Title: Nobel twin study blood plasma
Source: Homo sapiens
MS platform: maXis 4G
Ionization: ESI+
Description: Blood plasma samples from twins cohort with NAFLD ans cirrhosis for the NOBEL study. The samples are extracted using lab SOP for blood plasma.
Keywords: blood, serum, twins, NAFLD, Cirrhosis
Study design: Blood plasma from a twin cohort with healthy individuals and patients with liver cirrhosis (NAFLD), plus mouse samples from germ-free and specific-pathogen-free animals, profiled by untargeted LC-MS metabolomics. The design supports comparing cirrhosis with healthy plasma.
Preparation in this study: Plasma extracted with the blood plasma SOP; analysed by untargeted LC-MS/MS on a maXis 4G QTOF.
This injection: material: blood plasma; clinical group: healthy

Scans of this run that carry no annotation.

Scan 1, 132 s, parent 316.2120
peak 84.9611 10 / peak 87.0978 10 / peak 102.0919 37 / peak 123.1232 14 / peak 127.0879 10 / peak 132.0809 9 / peak 137.1016 9 / peak 173.0210 11 / peak 205.0094 12 / peak 213.0620 11 / peak 216.1223 35 / peak 217.1244 11 / peak 224.0901 11 / peak 228.9854 9 / peak 241.0968 9 / peak 243.0651 10 / peak 270.1150 15 / peak 316.2076 100

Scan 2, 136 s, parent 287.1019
peak 86.0983 18 / peak 111.0454 12 / peak 134.9845 10 / peak 135.0107 11 / peak 137.0030 9 / peak 161.0814 8 / peak 171.0907 8 / peak 176.9404 17 / peak 203.0520 10 / peak 212.1116 11 / peak 214.0946 11 / peak 216.9800 14 / peak 220.1335 9 / peak 223.0460 10 / peak 225.1052 15 / peak 242.0147 12 / peak 250.1823 10 / peak 287.1027 100

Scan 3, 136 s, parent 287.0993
peak 113.9629 73 / peak 120.0811 86 / peak 123.0511 61 / peak 129.1073 100 / peak 134.9691 64 / peak 138.0633 91 / peak 144.9642 91 / peak 156.0005 88 / peak 160.9796 66 / peak 180.0345 55 / peak 184.1293 61 / peak 220.0021 59 / peak 222.0935 54 / peak 227.0828 59 / peak 228.0523 55 / peak 235.0518 70 / peak 263.9835 61 / peak 267.0300 88

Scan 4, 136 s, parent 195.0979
peak 77.0089 8 / peak 78.9688 12 / peak 104.0930 11 / peak 107.0475 9 / peak 126.9511 11 / peak 131.0328 11 / peak 135.0448 27 / peak 141.9589 10 / peak 145.0295 14 / peak 153.9486 9 / peak 154.0482 13 / peak 159.0789 12 / peak 160.0385 12 / peak 163.9391 13 / peak 165.0979 11 / peak 172.0058 10 / peak 173.0092 12 / peak 195.0948 100

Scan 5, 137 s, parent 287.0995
peak 123.0522 13 / peak 130.0503 9 / peak 149.0115 8 / peak 154.1276 10 / peak 156.8880 8 / peak 166.0853 8 / peak 170.0715 8 / peak 171.1151 8 / peak 178.0011 11 / peak 204.0728 8 / peak 223.1308 9 / peak 241.0961 12 / peak 243.1003 8 / peak 253.0390 10 / peak 257.1469 10 / peak 270.0704 8 / peak 283.1599 8 / peak 287.0976 100

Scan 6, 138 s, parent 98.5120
peak 86.0054 15 / peak 87.0040 46 / peak 88.0222 20 / peak 96.0090 100

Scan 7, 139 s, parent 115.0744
peak 88.9053 36 / peak 90.9455 28 / peak 97.0662 73 / peak 101.0395 46 / peak 115.0739 100

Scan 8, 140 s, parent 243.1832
peak 84.0808 2 / peak 97.0898 2 / peak 102.0910 59 / peak 103.0924 6 / peak 113.9623 3 / peak 123.1173 19 / peak 125.1253 2 / peak 141.9581 2 / peak 144.9593 3 / peak 147.9618 2 / peak 184.1679 4 / peak 185.0830 3 / peak 185.9832 4 / peak 193.1376 3 / peak 201.9808 2 / peak 227.9972 2 / peak 228.1175 2 / peak 243.1824 100

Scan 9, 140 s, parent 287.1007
peak 104.0534 14 / peak 107.0590 9 / peak 111.1163 9 / peak 124.0558 12 / peak 125.8973 9 / peak 130.0894 9 / peak 133.9587 13 / peak 137.0919 10 / peak 139.0370 11 / peak 152.0321 11 / peak 157.0963 10 / peak 212.1093 12 / peak 225.0747 11 / peak 225.1034 13 / peak 229.1256 9 / peak 234.0781 9 / peak 270.0704 8 / peak 287.1045 100

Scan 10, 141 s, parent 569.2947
peak 84.0434 10 / peak 106.0480 13 / peak 129.1027 48 / peak 130.1038 14 / peak 184.1471 6 / peak 195.1133 9 / peak 218.0794 7 / peak 241.1213 9 / peak 246.0322 6 / peak 249.1469 7 / peak 286.1271 10 / peak 295.1479 12 / peak 311.1808 7 / peak 395.0985 6 / peak 440.2152 45 / peak 452.3699 7 / peak 534.2130 7 / peak 569.2953 100

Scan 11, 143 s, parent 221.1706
peak 81.0702 13 / peak 84.0795 11 / peak 102.0894 11 / peak 105.0336 13 / peak 123.1197 30 / peak 124.1250 11 / peak 149.0237 21 / peak 149.1177 12 / peak 150.9680 14 / peak 161.0263 13 / peak 163.0858 14 / peak 177.0561 30 / peak 188.1278 19 / peak 193.1959 15 / peak 198.9968 13 / peak 206.0877 18 / peak 210.0842 14 / peak 221.1704 100

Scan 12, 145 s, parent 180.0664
peak 83.0487 12 / peak 95.0451 10 / peak 97.0238 12 / peak 104.9180 7 / peak 105.0330 100 / peak 106.0354 7 / peak 113.0311 7 / peak 116.0297 14 / peak 117.0892 9 / peak 118.0752 9 / peak 119.0021 8 / peak 123.0813 9 / peak 131.0206 9 / peak 135.1454 10 / peak 138.0583 9 / peak 142.9810 8 / peak 162.0952 8 / peak 163.0455 11

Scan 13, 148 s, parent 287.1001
peak 107.0875 15 / peak 119.0617 15 / peak 123.0519 24 / peak 136.1225 15 / peak 148.0733 14 / peak 160.9615 13 / peak 171.0950 13 / peak 181.0251 13 / peak 184.0029 28 / peak 190.1659 12 / peak 204.0260 13 / peak 219.0615 19 / peak 228.0012 14 / peak 253.1257 16 / peak 262.9856 12 / peak 281.0041 23 / peak 282.0094 22 / peak 287.1010 100

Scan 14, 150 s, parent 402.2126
peak 81.0668 9 / peak 86.0964 11 / peak 123.1157 11 / peak 145.0516 13 / peak 171.1043 13 / peak 185.0827 13 / peak 190.1298 12 / peak 195.0852 31 / peak 202.1080 42 / peak 209.1184 11 / peak 227.0303 10 / peak 227.1027 9 / peak 228.1222 8 / peak 244.9796 16 / peak 253.0286 13 / peak 282.9923 8 / peak 300.9160 8 / peak 402.2135 100

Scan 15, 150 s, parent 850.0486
peak 130.0532 17 / peak 136.0770 17 / peak 232.9781 30 / peak 337.9874 20 / peak 359.9532 23 / peak 438.0143 19 / peak 438.9760 17 / peak 443.9835 30 / peak 448.9381 17 / peak 498.7271 18 / peak 567.6997 19 / peak 630.5566 19 / peak 653.7729 21 / peak 699.4829 18 / peak 728.8550 17 / peak 785.2775 17 / peak 808.0001 100 / peak 850.0396 22

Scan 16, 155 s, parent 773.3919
peak 141.0670 19 / peak 145.0502 18 / peak 205.9364 20 / peak 232.9907 18 / peak 236.0448 14 / peak 236.9532 15 / peak 301.0572 14 / peak 390.9256 15 / peak 439.0253 15 / peak 446.9355 17 / peak 477.0818 15 / peak 558.0098 18 / peak 585.3757 100 / peak 586.3749 23 / peak 668.9636 14 / peak 693.9794 19 / peak 712.9775 19 / peak 773.3911 22

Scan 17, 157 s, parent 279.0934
peak 92.0469 5 / peak 108.0462 14 / peak 124.0875 28 / peak 134.0607 9 / peak 156.0092 13 / peak 162.0551 3 / peak 173.0744 4 / peak 186.0335 20 / peak 204.0441 31 / peak 205.0523 7 / peak 213.1115 4 / peak 215.0822 29 / peak 243.0745 41 / peak 244.0817 9 / peak 258.0533 3 / peak 261.0839 24 / peak 262.0932 5 / peak 279.0932 100

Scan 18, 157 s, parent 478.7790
peak 102.0917 13 / peak 115.0408 9 / peak 163.0080 11 / peak 203.0005 7 / peak 234.1756 6 / peak 245.0840 6 / peak 262.9846 6 / peak 266.1188 6 / peak 267.1140 6 / peak 314.0115 6 / peak 332.9850 6 / peak 384.7728 100 / peak 385.2731 41 / peak 385.7734 19 / peak 399.9866 6 / peak 459.1354 8 / peak 471.1329 8 / peak 471.7623 6

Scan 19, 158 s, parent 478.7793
peak 84.0778 8 / peak 102.0911 24 / peak 148.1200 7 / peak 181.1093 7 / peak 199.0237 8 / peak 217.0876 7 / peak 232.9871 8 / peak 255.0481 7 / peak 289.0088 8 / peak 305.0196 9 / peak 357.6888 7 / peak 360.1493 8 / peak 378.8264 8 / peak 384.4573 8 / peak 384.7745 100 / peak 385.2714 45 / peak 402.2144 14 / peak 472.9866 10

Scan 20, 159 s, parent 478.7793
peak 84.0831 12 / peak 152.9862 10 / peak 164.0860 12 / peak 252.9883 13 / peak 271.0143 10 / peak 277.0200 13 / peak 298.0121 10 / peak 308.1275 15 / peak 353.2092 11 / peak 371.3736 12 / peak 384.7726 100 / peak 385.2707 58 / peak 385.7781 10 / peak 386.2698 12 / peak 437.9671 11 / peak 441.9224 16 / peak 464.2545 11 / peak 477.1411 10

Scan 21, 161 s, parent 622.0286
peak 210.9193 4 / peak 227.9246 3 / peak 228.9096 3 / peak 228.9748 3 / peak 229.9285 3 / peak 232.9844 7 / peak 245.9345 4 / peak 246.9177 3 / peak 288.9485 3 / peak 329.9639 3 / peak 332.9439 3 / peak 391.9772 3 / peak 413.9880 3 / peak 475.9851 4 / peak 540.0095 15 / peak 541.0113 4 / peak 558.0139 5 / peak 622.0273 100

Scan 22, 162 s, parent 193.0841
peak 83.0863 36 / peak 84.9608 61 / peak 89.0587 100 / peak 99.0008 49 / peak 134.0640 75 / peak 135.0039 84 / peak 135.0429 75 / peak 135.9030 45 / peak 136.8408 61 / peak 146.0565 88 / peak 146.9563 48 / peak 149.9367 26 / peak 170.0474 54 / peak 174.0943 23 / peak 174.9917 51 / peak 176.9849 22 / peak 181.0678 41 / peak 191.1163 29

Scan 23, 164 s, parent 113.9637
peak 85.0631 12 / peak 86.0572 13 / peak 88.9997 8 / peak 100.0051 11 / peak 100.9482 26 / peak 107.0114 15 / peak 113.9629 100

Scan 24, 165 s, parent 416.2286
peak 110.0714 12 / peak 115.0095 12 / peak 123.1176 12 / peak 145.0457 19 / peak 158.0996 15 / peak 202.1068 16 / peak 213.0392 12 / peak 216.1217 16 / peak 241.0674 14 / peak 301.0765 16 / peak 329.0679 13 / peak 336.1151 12 / peak 338.0367 19 / peak 353.2462 13 / peak 356.9973 19 / peak 371.2482 18 / peak 403.1113 13 / peak 416.2296 100

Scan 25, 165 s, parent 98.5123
peak 77.9972 16 / peak 81.9375 13 / peak 87.0039 100 / peak 90.9467 7 / peak 96.0102 39

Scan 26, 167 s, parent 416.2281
peak 89.0593 19 / peak 116.0684 17 / peak 140.0676 24 / peak 159.0631 36 / peak 195.0338 18 / peak 197.0728 15 / peak 202.1029 30 / peak 216.1217 27 / peak 219.1325 15 / peak 238.9962 20 / peak 253.0563 18 / peak 255.1067 19 / peak 301.0741 16 / peak 312.0328 24 / peak 326.8682 18 / peak 374.9760 16 / peak 412.3384 16 / peak 416.2307 100

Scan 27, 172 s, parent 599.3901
peak 84.0778 6 / peak 102.0909 40 / peak 103.0927 9 / peak 214.0134 6 / peak 216.1237 10 / peak 220.9882 7 / peak 298.2103 6 / peak 337.2009 6 / peak 345.2457 6 / peak 354.0404 6 / peak 384.0683 6 / peak 416.0018 6 / peak 440.9270 9 / peak 444.0527 6 / peak 463.4232 8 / peak 519.5060 6 / peak 597.7697 6 / peak 599.3868 100

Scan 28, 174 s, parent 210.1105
peak 97.0983 6 / peak 110.9757 6 / peak 111.0419 6 / peak 124.9914 8 / peak 126.9928 7 / peak 135.0088 7 / peak 137.0616 10 / peak 143.9956 8 / peak 146.9959 8 / peak 149.0515 7 / peak 150.9136 10 / peak 153.0533 9 / peak 165.0858 9 / peak 169.9939 9 / peak 189.0414 6 / peak 191.0668 9 / peak 195.1192 6 / peak 210.1113 100

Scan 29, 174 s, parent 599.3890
peak 93.0447 14 / peak 127.0337 14 / peak 139.0059 14 / peak 216.1229 17 / peak 232.9854 14 / peak 238.9911 15 / peak 269.0270 16 / peak 271.1428 16 / peak 276.1187 13 / peak 298.1961 15 / peak 325.1265 16 / peak 334.0117 19 / peak 381.0389 19 / peak 420.9836 14 / peak 459.5002 15 / peak 502.0407 19 / peak 522.5450 16 / peak 599.3959 100

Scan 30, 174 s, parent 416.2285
peak 81.0695 4 / peak 98.9868 3 / peak 123.1133 3 / peak 133.0870 9 / peak 145.0491 10 / peak 159.0587 5 / peak 162.0742 3 / peak 177.1057 3 / peak 202.1066 29 / peak 203.1147 3 / peak 216.0882 3 / peak 216.1186 11 / peak 221.1399 5 / peak 235.0830 2 / peak 242.1404 3 / peak 263.9609 2 / peak 378.0788 3 / peak 416.2264 100

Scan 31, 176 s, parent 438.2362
peak 129.1019 67 / peak 136.0911 56 / peak 147.0522 37 / peak 164.1213 27 / peak 202.1102 33 / peak 216.1283 36 / peak 220.1109 50 / peak 235.1539 96 / peak 242.1432 45 / peak 245.0625 27 / peak 263.1550 33 / peak 286.1074 30 / peak 335.2245 33 / peak 360.9591 31 / peak 394.2386 100 / peak 414.6523 31 / peak 433.0778 29 / peak 438.2398 32

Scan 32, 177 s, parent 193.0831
peak 77.0162 20 / peak 101.0580 20 / peak 108.9882 18 / peak 121.0378 19 / peak 123.0466 17 / peak 132.0910 17 / peak 134.0593 18 / peak 135.0457 43 / peak 139.0365 16 / peak 147.0330 11 / peak 159.9670 11 / peak 163.0292 19 / peak 168.9509 17 / peak 170.9455 12 / peak 175.0419 14 / peak 185.0284 15 / peak 189.2067 11 / peak 193.0851 100

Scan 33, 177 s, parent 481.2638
peak 149.0564 7 / peak 156.9320 7 / peak 157.0353 7 / peak 159.0968 7 / peak 173.0944 8 / peak 202.1084 9 / peak 226.0073 8 / peak 226.1227 7 / peak 241.1371 8 / peak 250.9832 8 / peak 308.1418 8 / peak 312.2146 8 / peak 328.2096 11 / peak 363.0405 8 / peak 379.0293 9 / peak 426.7217 8 / peak 446.1920 9 / peak 481.2656 100

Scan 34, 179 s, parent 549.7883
peak 111.0846 12 / peak 113.9647 16 / peak 148.8344 13 / peak 158.1082 13 / peak 160.0949 14 / peak 168.9444 16 / peak 174.0610 14 / peak 175.1229 19 / peak 287.1739 13 / peak 297.1590 17 / peak 297.9805 16 / peak 313.1844 24 / peak 331.1479 14 / peak 348.9390 15 / peak 422.2230 14 / peak 469.1525 18 / peak 470.9936 14 / peak 549.7855 100

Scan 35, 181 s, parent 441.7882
peak 138.0177 10 / peak 143.0852 9 / peak 145.0470 14 / peak 159.0667 12 / peak 234.1767 11 / peak 237.0058 11 / peak 242.1405 13 / peak 271.1489 13 / peak 277.1865 13 / peak 281.0410 9 / peak 300.0910 11 / peak 304.0199 9 / peak 335.2331 13 / peak 345.0913 9 / peak 402.1884 9 / peak 431.1871 13 / peak 439.1782 9 / peak 441.7938 100

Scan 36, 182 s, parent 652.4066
peak 82.9447 14 / peak 129.1027 22 / peak 169.1431 18 / peak 170.1327 14 / peak 244.1288 100 / peak 245.1051 18 / peak 248.1214 16 / peak 271.0781 14 / peak 335.9602 16 / peak 392.8870 15 / peak 396.0320 15 / peak 409.2865 16 / peak 440.2466 27 / peak 503.1574 17 / peak 506.3427 16 / peak 537.7065 18 / peak 550.5844 16 / peak 629.8736 19

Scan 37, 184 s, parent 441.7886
peak 102.0900 31 / peak 123.1166 30 / peak 186.9180 19 / peak 202.1085 32 / peak 231.1193 15 / peak 273.0959 16 / peak 288.0369 15 / peak 295.0758 17 / peak 299.1115 16 / peak 313.2018 21 / peak 334.7280 16 / peak 339.2253 25 / peak 353.1143 17 / peak 360.2154 16 / peak 383.2239 21 / peak 396.0869 21 / peak 404.1184 15 / peak 441.7903 100

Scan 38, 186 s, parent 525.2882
peak 102.0879 7 / peak 129.1051 6 / peak 182.9964 5 / peak 188.0703 5 / peak 266.9237 5 / peak 282.1573 5 / peak 327.1700 5 / peak 327.7790 6 / peak 331.2146 5 / peak 336.0762 6 / peak 399.9753 7 / peak 414.0367 7 / peak 423.8848 5 / peak 464.9620 5 / peak 501.0717 5 / peak 509.4894 5 / peak 522.0927 6 / peak 525.2911 100

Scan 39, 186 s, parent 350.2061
peak 128.1097 16 / peak 140.1436 14 / peak 143.0937 100 / peak 156.0994 22 / peak 159.0632 13 / peak 202.1057 36 / peak 216.1217 22 / peak 217.1288 14 / peak 228.1239 14 / peak 235.9640 16 / peak 243.1521 54 / peak 250.1570 95 / peak 250.2310 14 / peak 259.0613 14 / peak 265.1043 14 / peak 281.9734 14 / peak 290.0076 14 / peak 350.2075 75

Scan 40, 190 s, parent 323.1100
peak 81.0704 12 / peak 115.0550 15 / peak 137.0392 14 / peak 148.0033 17 / peak 177.0910 10 / peak 182.0857 22 / peak 183.0195 14 / peak 183.0656 22 / peak 190.0395 9 / peak 191.1060 12 / peak 193.1419 14 / peak 199.0048 9 / peak 251.1672 9 / peak 261.0198 11 / peak 263.1002 9 / peak 279.1642 11 / peak 321.1091 12 / peak 323.1128 100

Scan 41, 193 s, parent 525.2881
peak 87.0590 10 / peak 110.0690 8 / peak 158.9208 10 / peak 197.0243 8 / peak 217.1073 10 / peak 227.8706 8 / peak 272.0589 10 / peak 285.0677 8 / peak 298.8102 8 / peak 332.1299 8 / peak 350.8793 8 / peak 417.6998 8 / peak 448.1615 8 / peak 464.2170 8 / peak 476.4866 9 / peak 479.2070 9 / peak 522.1801 10 / peak 525.2824 100

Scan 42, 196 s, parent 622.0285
peak 84.0797 4 / peak 86.0975 12 / peak 132.1016 4 / peak 159.0882 3 / peak 227.9270 3 / peak 246.9230 4 / peak 247.9412 5 / peak 254.9229 3 / peak 269.9386 3 / peak 289.9398 6 / peak 291.9365 3 / peak 352.9494 3 / peak 455.9742 3 / peak 475.9948 3 / peak 477.9887 3 / peak 509.2310 3 / peak 540.0040 7 / peak 622.0288 100

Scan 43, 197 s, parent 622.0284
peak 84.0842 5 / peak 86.0979 5 / peak 106.0509 5 / peak 227.9263 5 / peak 247.9292 6 / peak 285.9494 5 / peak 290.9277 8 / peak 309.9506 4 / peak 331.9508 7 / peak 393.9577 12 / peak 455.9929 5 / peak 475.9879 6 / peak 487.9585 5 / peak 540.0067 9 / peak 541.6222 5 / peak 558.0316 4 / peak 579.8705 4 / peak 622.0312 100

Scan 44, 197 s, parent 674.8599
peak 159.0949 26 / peak 201.1232 28 / peak 206.0860 22 / peak 235.1058 17 / peak 251.0169 16 / peak 277.1420 28 / peak 352.1999 16 / peak 465.0404 19 / peak 492.0122 17 / peak 497.5372 16 / peak 499.7949 16 / peak 540.2454 16 / peak 542.5187 16 / peak 544.2637 16 / peak 544.3091 16 / peak 567.1208 17 / peak 645.9648 16 / peak 674.8519 100

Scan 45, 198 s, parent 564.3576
peak 87.0450 10 / peak 89.0582 33 / peak 90.0656 8 / peak 133.0835 27 / peak 134.0919 11 / peak 177.1127 22 / peak 233.0448 6 / peak 266.1562 7 / peak 306.9067 6 / peak 348.8997 8 / peak 381.1187 7 / peak 397.2391 10 / peak 400.0414 7 / peak 459.2853 13 / peak 496.9129 10 / peak 547.3325 100 / peak 548.3412 18 / peak 564.3633 69

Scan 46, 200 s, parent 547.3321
peak 86.0971 43 / peak 89.0605 31 / peak 133.0833 100 / peak 135.0888 20 / peak 164.0287 23 / peak 177.1096 38 / peak 221.1373 28 / peak 294.0127 19 / peak 347.6966 22 / peak 353.1555 25 / peak 367.1899 24 / peak 387.4773 20 / peak 390.9120 23 / peak 429.1647 24 / peak 459.1343 21 / peak 475.2110 20 / peak 542.2425 26 / peak 547.3281 25

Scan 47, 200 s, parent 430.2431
peak 81.0683 8 / peak 102.0922 5 / peak 115.0382 9 / peak 123.1186 8 / peak 124.1200 7 / peak 159.0640 25 / peak 176.0929 7 / peak 202.1091 6 / peak 216.1205 88 / peak 217.1239 20 / peak 269.2316 5 / peak 277.0319 8 / peak 277.0714 8 / peak 284.1130 6 / peak 293.1714 4 / peak 302.1230 6 / peak 326.0617 5 / peak 430.2464 100

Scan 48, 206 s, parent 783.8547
peak 121.1303 27 / peak 129.1002 45 / peak 198.0824 20 / peak 201.0913 20 / peak 213.0897 32 / peak 229.0612 21 / peak 268.0741 20 / peak 274.1028 42 / peak 387.0634 19 / peak 416.2123 19 / peak 483.2680 21 / peak 696.6018 20 / peak 702.4609 19 / peak 715.9778 19 / peak 718.0292 20 / peak 773.5472 20 / peak 781.9348 24 / peak 783.8505 100

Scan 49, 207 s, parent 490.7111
peak 86.0969 7 / peak 110.0713 29 / peak 130.0623 14 / peak 159.0909 6 / peak 243.1163 6 / peak 256.7206 5 / peak 287.1436 5 / peak 288.0399 6 / peak 296.1487 6 / peak 304.9822 5 / peak 320.0871 4 / peak 323.0689 4 / peak 411.0952 6 / peak 412.1689 5 / peak 434.1704 7 / peak 473.2564 5 / peak 475.7173 6 / peak 490.7104 100

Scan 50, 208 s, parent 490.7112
peak 86.0961 7 / peak 110.0686 10 / peak 130.0640 9 / peak 131.0170 5 / peak 295.0704 5 / peak 316.0995 5 / peak 325.0771 4 / peak 339.1188 5 / peak 340.1175 7 / peak 358.0956 5 / peak 358.9460 6 / peak 378.1120 5 / peak 390.0298 5 / peak 394.0783 4 / peak 395.1110 5 / peak 396.1819 7 / peak 488.2362 5 / peak 490.7111 100

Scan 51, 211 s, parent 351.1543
peak 130.0645 8 / peak 144.0802 7 / peak 163.0870 13 / peak 176.0736 19 / peak 187.0892 10 / peak 188.0742 7 / peak 190.0887 13 / peak 191.0879 16 / peak 199.0511 8 / peak 205.0959 18 / peak 206.0953 8 / peak 207.1070 12 / peak 222.0476 7 / peak 226.0896 8 / peak 308.1115 8 / peak 333.1454 11 / peak 349.1499 10 / peak 351.1571 100

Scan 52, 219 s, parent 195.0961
peak 97.9912 7 / peak 118.0658 38 / peak 119.0539 21 / peak 120.0892 14 / peak 126.0536 19 / peak 135.0432 100 / peak 136.0453 19 / peak 138.0960 6 / peak 148.0614 21 / peak 149.1056 17 / peak 149.1296 17 / peak 152.9698 23 / peak 167.0321 13 / peak 169.0865 19 / peak 177.9632 21 / peak 179.0041 8 / peak 181.9807 15 / peak 189.9856 9

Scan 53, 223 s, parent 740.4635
peak 89.0597 73 / peak 90.0649 13 / peak 133.0866 27 / peak 136.0775 14 / peak 155.0661 17 / peak 169.1386 14 / peak 219.1196 13 / peak 293.9315 12 / peak 325.0550 14 / peak 338.8902 12 / peak 372.0497 13 / peak 584.1529 16 / peak 603.1595 16 / peak 692.0757 14 / peak 723.4283 28 / peak 724.4266 13 / peak 737.4227 13 / peak 740.4579 100

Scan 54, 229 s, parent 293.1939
peak 81.0683 16 / peak 101.0617 16 / peak 145.1002 17 / peak 156.1409 19 / peak 171.0673 17 / peak 175.0624 17 / peak 193.1273 16 / peak 194.0892 36 / peak 211.1292 100 / peak 212.0975 41 / peak 220.1353 51 / peak 220.9975 16 / peak 230.1067 63 / peak 233.0841 44 / peak 241.0582 17 / peak 248.1122 31 / peak 275.1311 23 / peak 279.6906 46

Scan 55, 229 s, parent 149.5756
peak 82.0165 13 / peak 83.0500 20 / peak 87.0272 18 / peak 97.9944 17 / peak 98.9865 17 / peak 99.0084 13 / peak 104.0055 13 / peak 105.0344 100 / peak 113.9601 9 / peak 116.0041 11 / peak 116.9692 20 / peak 131.9762 16 / peak 136.0698 6 / peak 145.0796 35 / peak 145.9975 13 / peak 146.9966 12 / peak 147.0703 34 / peak 147.1465 8

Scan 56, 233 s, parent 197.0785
peak 98.9898 16 / peak 106.9947 10 / peak 115.9613 12 / peak 120.9791 9 / peak 126.0311 9 / peak 137.0944 8 / peak 144.9955 13 / peak 152.0635 11 / peak 155.0335 8 / peak 157.0140 12 / peak 167.0035 8 / peak 178.8578 6 / peak 181.1239 15 / peak 183.1524 8 / peak 190.9980 3 / peak 197.0799 100

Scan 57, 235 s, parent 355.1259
peak 154.9057 8 / peak 200.0900 7 / peak 202.1107 14 / peak 207.0298 11 / peak 227.9713 8 / peak 231.1111 9 / peak 247.0874 13 / peak 270.0260 9 / peak 276.1100 8 / peak 278.9848 10 / peak 279.1093 13 / peak 293.1228 10 / peak 316.9023 8 / peak 323.0997 71 / peak 324.0556 9 / peak 325.0834 15 / peak 353.1576 8 / peak 355.1301 100

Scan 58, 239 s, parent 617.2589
peak 83.0209 59 / peak 228.1327 36 / peak 245.9316 35 / peak 255.1112 85 / peak 256.1126 43 / peak 262.9213 35 / peak 301.1192 73 / peak 317.1506 100 / peak 331.9485 56 / peak 367.0156 49 / peak 431.0146 36 / peak 455.9888 57 / peak 457.0400 48 / peak 478.0002 38 / peak 540.0043 46 / peak 558.0099 42 / peak 608.2993 47 / peak 617.2554 88

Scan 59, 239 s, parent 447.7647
peak 84.0798 56 / peak 89.0583 100 / peak 163.0859 47 / peak 184.0733 95 / peak 196.9437 74 / peak 199.1230 44 / peak 210.1078 41 / peak 228.0630 41 / peak 237.0992 58 / peak 243.1490 41 / peak 250.0984 45 / peak 251.1515 49 / peak 275.1234 49 / peak 301.9192 66 / peak 327.0462 54 / peak 359.1155 51 / peak 388.2096 49 / peak 398.0879 64

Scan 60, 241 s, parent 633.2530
peak 104.1067 26 / peak 184.0825 23 / peak 212.0961 19 / peak 219.1131 22 / peak 221.1174 22 / peak 236.0197 24 / peak 241.0977 23 / peak 255.1153 50 / peak 300.1426 28 / peak 301.1172 100 / peak 302.1226 25 / peak 323.0973 21 / peak 330.0799 19 / peak 334.9403 20 / peak 356.1355 24 / peak 445.5207 22 / peak 494.2274 29 / peak 578.2939 26
